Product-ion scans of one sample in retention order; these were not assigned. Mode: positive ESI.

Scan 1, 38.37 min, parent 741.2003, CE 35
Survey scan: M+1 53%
271.0712 (999)

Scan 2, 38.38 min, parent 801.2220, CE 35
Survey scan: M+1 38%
286.0433 (91), 301.1312 (999), 302.1005 (125)

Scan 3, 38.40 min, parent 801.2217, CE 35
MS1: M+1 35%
286.0492 (79), 301.0898 (999)

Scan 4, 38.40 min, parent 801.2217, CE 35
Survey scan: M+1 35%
286.0444 (97), 301.1152 (999), 302.1276 (136)

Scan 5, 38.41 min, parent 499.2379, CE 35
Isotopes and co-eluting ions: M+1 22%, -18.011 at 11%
143.1044 (71), 146.0414 (78), 160.8502 (338), 176.9654 (70), 230.9917 (94), 247.1234 (321), 277.0233 (999), 300.2028 (123), 306.3054 (420), 307.2611 (318), 320.3135 (69), 321.0703 (387), 323.1571 (222), 334.6711 (137), 336.3082 (135), 337.2080 (84), 338.7959 (201), 353.0703 (84), 365.2643 (69), 367.1256 (87), 374.2632 (144), 377.0493 (542), 380.1981 (82), 399.0443 (327), 412.3832 (173), 413.3479 (81), 425.2639 (71), 427.0250 (73), 435.1939 (97), 451.3120 (103), 455.3363 (231), 463.4359 (102), 470.9867 (77), 480.2783 (322), 481.3706 (806), 482.3825 (126)

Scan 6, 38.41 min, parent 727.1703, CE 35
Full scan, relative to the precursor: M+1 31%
317.0669 (999), 318.1704 (232), 359.1921 (91), 479.1008 (661), 480.1879 (173), 547.1598 (66), 565.1138 (188), 566.0971 (46)

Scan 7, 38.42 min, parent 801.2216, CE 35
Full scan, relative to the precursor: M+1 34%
286.0559 (79), 301.0984 (999)

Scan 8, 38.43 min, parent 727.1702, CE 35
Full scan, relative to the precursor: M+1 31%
317.0906 (999), 359.1258 (76), 479.1940 (699), 547.2549 (76), 565.1601 (165)

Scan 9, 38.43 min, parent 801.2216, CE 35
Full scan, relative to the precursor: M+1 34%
286.0867 (93), 301.1195 (999), 302.1077 (150)

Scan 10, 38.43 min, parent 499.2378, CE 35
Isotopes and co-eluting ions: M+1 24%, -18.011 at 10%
143.0333 (107), 159.0702 (101), 161.1306 (277), 162.8596 (102), 229.0307 (98), 247.1567 (358), 248.8726 (96), 276.9083 (999), 289.2707 (138), 299.0291 (396), 301.1090 (116), 306.0552 (544), 307.1790 (562), 319.3010 (103), 320.9355 (322), 322.2070 (127), 323.0251 (419), 335.2295 (91), 338.9138 (314), 353.0870 (206), 365.2739 (168), 370.2734 (138), 377.1545 (573), 399.0266 (476), 412.2435 (316), 424.1945 (98), 434.3434 (114), 437.3581 (101), 454.3432 (124), 455.2284 (324), 463.2893 (134), 469.0420 (113), 475.3824 (86), 481.3008 (914), 482.1990 (159), 490.0739 (210)

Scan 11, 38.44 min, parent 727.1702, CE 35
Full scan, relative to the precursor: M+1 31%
302.1122 (36), 317.0842 (999), 318.1261 (241), 359.1073 (95), 479.1163 (676), 480.1225 (232), 547.2404 (86), 565.1065 (172), 566.2213 (63)

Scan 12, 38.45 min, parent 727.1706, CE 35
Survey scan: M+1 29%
317.1063 (999), 359.2079 (77), 479.1393 (799), 547.1811 (63), 565.1122 (159)

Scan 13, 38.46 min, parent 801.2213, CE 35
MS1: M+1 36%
286.0690 (82), 287.1725 (60), 301.1185 (999), 302.0972 (681), 303.1873 (66)

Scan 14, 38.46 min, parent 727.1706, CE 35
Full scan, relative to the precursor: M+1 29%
317.0938 (999), 318.1879 (168), 359.0954 (70), 461.2972 (31), 479.0854 (761), 480.2373 (127), 547.2185 (65), 565.1091 (191), 566.1184 (42)

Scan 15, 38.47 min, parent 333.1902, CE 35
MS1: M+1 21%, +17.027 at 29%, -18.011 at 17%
135.0540 (150), 145.0624 (57), 162.9497 (107), 171.2223 (32), 201.1100 (48), 229.1480 (56), 243.0365 (59), 249.1794 (55), 261.2242 (199), 279.1930 (469), 289.1845 (47), 297.0835 (655), 315.0993 (999)

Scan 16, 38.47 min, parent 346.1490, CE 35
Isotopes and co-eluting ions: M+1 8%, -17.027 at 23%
166.9823 (72), 327.3970 (50), 328.8526 (999)

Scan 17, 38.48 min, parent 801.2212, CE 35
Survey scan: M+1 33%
286.0867 (94), 287.1151 (60), 301.0845 (999), 302.1099 (710), 303.1210 (93)

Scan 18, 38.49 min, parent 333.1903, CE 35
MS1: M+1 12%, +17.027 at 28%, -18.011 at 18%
127.0326 (37), 135.0687 (170), 144.9934 (97), 159.1621 (31), 163.0280 (44), 193.1436 (40), 201.1041 (34), 243.2356 (86), 249.0785 (32), 261.1555 (241), 279.1511 (558), 287.1906 (36), 297.0618 (789), 315.1228 (999)

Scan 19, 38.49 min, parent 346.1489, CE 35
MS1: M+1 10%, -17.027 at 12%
162.8839 (42), 166.9074 (83), 293.0162 (38), 328.3634 (252), 328.9645 (999)

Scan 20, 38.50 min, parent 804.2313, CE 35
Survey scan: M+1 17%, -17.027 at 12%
258.0761 (32), 286.0856 (81), 287.1073 (69), 288.1594 (42), 301.1588 (999), 302.1597 (782), 303.1042 (473), 304.1128 (73)

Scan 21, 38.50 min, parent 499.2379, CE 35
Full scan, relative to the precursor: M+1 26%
193.2021 (105), 275.1853 (97), 276.9019 (259), 278.0157 (397), 299.0436 (68), 306.0081 (83), 306.9813 (103), 308.0258 (399), 319.3097 (85), 323.2441 (120), 335.2359 (110), 338.3205 (162), 339.1705 (100), 339.9373 (88), 350.1973 (80), 353.0909 (76), 354.0706 (164), 371.2407 (134), 378.0798 (248), 398.8221 (99), 400.1067 (122), 411.8191 (77), 422.4403 (117), 438.4732 (77), 441.2943 (105), 455.2474 (111), 456.2603 (186), 464.2490 (233), 465.3364 (75), 468.2108 (95), 473.1637 (105), 482.1992 (999), 483.1856 (137), 486.6737 (223), 490.7216 (130), 491.5580 (191)

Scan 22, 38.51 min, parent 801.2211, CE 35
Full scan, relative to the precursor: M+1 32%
286.1655 (92), 287.1259 (52), 301.1378 (999), 302.1429 (688), 303.2177 (70)

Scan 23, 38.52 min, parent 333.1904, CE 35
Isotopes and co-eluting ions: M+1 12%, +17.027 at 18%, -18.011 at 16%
127.0454 (40), 135.0702 (207), 144.9094 (84), 163.0090 (68), 171.0443 (41), 231.1193 (32), 243.0096 (54), 249.1850 (41), 261.0828 (184), 279.0982 (557), 297.1555 (808), 315.1155 (999)

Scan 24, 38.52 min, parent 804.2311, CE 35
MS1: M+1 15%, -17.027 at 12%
286.1005 (95), 287.0784 (66), 288.1493 (42), 301.1405 (999), 302.1181 (798), 303.1389 (475), 304.1202 (70)

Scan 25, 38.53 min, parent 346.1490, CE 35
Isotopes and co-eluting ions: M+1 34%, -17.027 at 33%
162.9636 (34), 166.8586 (62), 292.9403 (30), 328.8531 (999)

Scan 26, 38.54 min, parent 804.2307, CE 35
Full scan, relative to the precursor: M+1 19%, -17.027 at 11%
286.1279 (89), 287.1340 (78), 288.1275 (42), 301.1472 (999), 302.0919 (778), 303.1233 (533), 304.1274 (125)

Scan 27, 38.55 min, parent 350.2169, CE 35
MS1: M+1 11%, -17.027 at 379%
134.9702 (34), 147.0775 (30), 184.9578 (205), 187.0389 (37), 189.0875 (627), 202.2232 (42), 203.0665 (31), 204.1666 (42), 208.0649 (32), 208.9871 (35), 211.1590 (33), 215.1790 (48), 216.0245 (50), 217.1534 (58), 269.1988 (61), 283.9384 (38), 287.0480 (36), 288.1849 (88), 289.0708 (50), 293.0894 (37), 294.1921 (43), 297.3565 (98), 304.1278 (153), 306.2663 (142), 322.3454 (53), 327.9015 (30), 331.1971 (64), 332.2307 (999), 333.1753 (328), 341.1424 (76)

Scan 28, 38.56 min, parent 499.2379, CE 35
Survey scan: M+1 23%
162.1575 (115), 193.0192 (250), 234.1340 (101), 253.1846 (196), 275.0621 (141), 277.1350 (197), 278.0004 (113), 286.9235 (136), 290.0894 (151), 306.0652 (369), 307.1198 (334), 308.0543 (762), 320.2422 (179), 323.2922 (95), 335.2883 (209), 338.2124 (275), 353.3448 (175), 354.2179 (402), 365.7606 (104), 369.0315 (276), 378.1775 (190), 396.6751 (112), 398.7444 (143), 400.2995 (502), 422.4598 (165), 424.0078 (97), 438.4374 (139), 440.2959 (155), 446.4913 (130), 456.3004 (356), 464.3209 (136), 479.0029 (170), 481.5411 (197), 482.3248 (999), 483.4801 (310), 490.8693 (141)

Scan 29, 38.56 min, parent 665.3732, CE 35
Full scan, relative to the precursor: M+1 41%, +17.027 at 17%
282.9735 (77), 287.2861 (54), 315.2549 (104), 319.1600 (90), 323.3806 (104), 367.0635 (273), 437.3799 (80), 443.2844 (208), 451.8862 (44), 455.3605 (34), 498.2865 (78), 502.4018 (47), 503.3238 (121), 533.0081 (85), 544.3395 (32), 545.3004 (36), 563.0012 (50), 567.2555 (73), 578.9736 (41), 579.8337 (34), 584.2880 (56), 589.3102 (54), 605.5259 (32), 617.3419 (217), 619.4711 (74), 624.1432 (35), 628.4320 (32), 632.9733 (70), 635.2379 (87), 647.3664 (999), 650.1382 (73)

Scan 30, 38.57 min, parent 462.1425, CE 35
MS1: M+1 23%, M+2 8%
211.0590 (182), 213.0134 (36), 300.0478 (999)

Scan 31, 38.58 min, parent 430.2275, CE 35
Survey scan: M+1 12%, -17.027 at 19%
250.2044 (41), 250.9630 (205), 258.8879 (60), 280.2527 (282), 280.9055 (999), 294.8499 (87), 384.1466 (40), 411.4274 (74), 412.2431 (144), 413.0128 (82), 421.0373 (35)

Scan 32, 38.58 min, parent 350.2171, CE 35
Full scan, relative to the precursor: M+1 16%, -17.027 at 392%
114.9660 (36), 153.1149 (65), 169.9809 (108), 173.0085 (42), 183.1989 (41), 184.0829 (41), 184.9621 (223), 189.0439 (573), 195.1038 (37), 202.1312 (35), 203.0615 (54), 215.9616 (179), 229.2802 (47), 249.0569 (48), 253.0375 (55), 260.2495 (44), 261.1914 (61), 269.2467 (39), 276.2883 (64), 290.2056 (184), 296.2911 (34), 304.0979 (134), 306.2685 (293), 314.1561 (89), 314.9838 (133), 320.2440 (53), 322.1387 (51), 323.0648 (59), 327.7710 (55), 332.2650 (999), 333.2373 (293), 336.3208 (153), 340.9384 (127), 342.0939 (53)

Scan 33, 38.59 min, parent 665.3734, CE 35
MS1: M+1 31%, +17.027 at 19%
289.3435 (152), 322.9854 (94), 369.0975 (68), 384.9713 (170), 390.4816 (40), 440.4904 (76), 443.1547 (133), 457.4443 (206), 466.4601 (85), 467.2455 (132), 475.5361 (34), 489.3666 (65), 503.4499 (213), 516.4830 (132), 542.0237 (78), 543.2690 (234), 545.3167 (81), 557.1843 (40), 576.2327 (179), 578.3398 (116), 596.5703 (164), 601.3865 (69), 603.0668 (100), 607.2748 (50), 608.1201 (141), 611.7072 (106), 612.4251 (40), 616.2408 (81), 617.5115 (59), 621.2296 (258), 622.3094 (133), 627.3250 (77), 629.2017 (110), 633.3156 (55), 647.3555 (999), 648.6038 (107)

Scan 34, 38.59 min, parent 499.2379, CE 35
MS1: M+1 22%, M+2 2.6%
161.0439 (131), 179.0654 (144), 193.0641 (195), 232.0567 (149), 234.2484 (139), 251.2585 (75), 252.9763 (81), 276.8799 (254), 278.1111 (246), 288.7899 (110), 289.9483 (164), 306.1105 (253), 307.0493 (296), 308.0658 (628), 322.0683 (111), 334.2802 (79), 335.1936 (255), 338.1450 (257), 353.2159 (101), 354.2717 (401), 371.2234 (166), 376.9259 (128), 378.0833 (147), 400.1799 (251), 410.2726 (124), 412.0874 (145), 413.3421 (129), 434.2305 (95), 434.8468 (73), 435.9189 (73), 442.4034 (116), 456.2917 (82), 464.2217 (215), 482.1630 (999), 483.2590 (108), 490.7721 (194)

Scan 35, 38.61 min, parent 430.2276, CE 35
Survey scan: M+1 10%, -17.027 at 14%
250.8459 (218), 279.8220 (78), 280.7800 (999), 295.0141 (63), 412.3662 (160)

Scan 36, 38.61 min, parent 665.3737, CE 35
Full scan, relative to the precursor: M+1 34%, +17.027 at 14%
213.2726 (58), 276.9056 (53), 323.0264 (178), 367.2095 (229), 385.1508 (129), 422.4488 (105), 425.0194 (295), 429.3622 (53), 436.0670 (150), 443.4619 (78), 452.8645 (97), 455.3681 (63), 457.1321 (107), 485.3735 (129), 489.2369 (222), 503.1426 (60), 525.4925 (76), 546.7285 (50), 552.4515 (93), 565.1735 (114), 571.1848 (73), 579.2473 (57), 582.8082 (104), 583.7186 (139), 598.8189 (97), 613.6135 (82), 615.4765 (52), 621.3508 (112), 629.4465 (130), 630.3730 (67), 633.2996 (218), 640.5900 (719), 647.3803 (999), 648.2637 (96), 650.9845 (74), 656.7977 (61)

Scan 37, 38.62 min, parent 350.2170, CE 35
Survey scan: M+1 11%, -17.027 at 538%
135.0374 (37), 177.0645 (64), 185.0307 (240), 189.0541 (392), 191.9542 (36), 203.0212 (101), 207.8183 (48), 215.1905 (37), 216.1528 (135), 234.8105 (37), 248.2505 (71), 253.2686 (50), 269.1576 (58), 284.3427 (113), 288.1873 (127), 291.3097 (36), 304.0518 (152), 306.2570 (237), 307.2516 (93), 314.2832 (118), 316.3398 (46), 320.2662 (74), 322.3507 (33), 323.1875 (63), 332.1481 (999), 333.2411 (547), 340.7393 (133), 341.8063 (66)

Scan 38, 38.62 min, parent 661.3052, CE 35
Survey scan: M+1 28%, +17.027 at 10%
228.1463 (102), 243.1974 (89), 322.0476 (115), 330.3102 (348), 349.3323 (103), 350.0693 (113), 363.3679 (176), 400.1703 (171), 409.2093 (187), 412.3352 (243), 428.9900 (84), 436.4340 (103), 437.1907 (131), 443.2510 (99), 461.3685 (330), 462.4755 (128), 485.3755 (136), 491.1368 (176), 499.6717 (298), 514.5657 (94), 517.4223 (135), 522.2255 (91), 538.3051 (322), 539.4222 (443), 567.5891 (93), 570.9508 (151), 584.3120 (94), 599.5569 (187), 609.6172 (86), 611.4262 (131), 612.5601 (110), 617.7612 (99), 625.3392 (487), 628.8055 (302), 642.3135 (342), 643.3196 (999)

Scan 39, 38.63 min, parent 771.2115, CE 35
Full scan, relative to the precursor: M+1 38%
229.1096 (56), 258.1655 (61), 271.1406 (512), 286.0244 (153), 301.0856 (999)

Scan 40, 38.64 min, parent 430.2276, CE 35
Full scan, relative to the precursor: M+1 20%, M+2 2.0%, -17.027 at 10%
251.0337 (162), 259.0919 (46), 279.8003 (69), 280.7538 (999), 294.9028 (74), 411.2459 (35)

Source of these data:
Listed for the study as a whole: Petroselinum crispum, blank sample
Acquired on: LTQ-FT (Thermo Fisher Scientific)
Sample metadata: organism: Petroselinum crispum; cultivar: Paramount; treatment: cultivation shelf grown; tissue: shoot
Study: LC-MS analysis of parsley
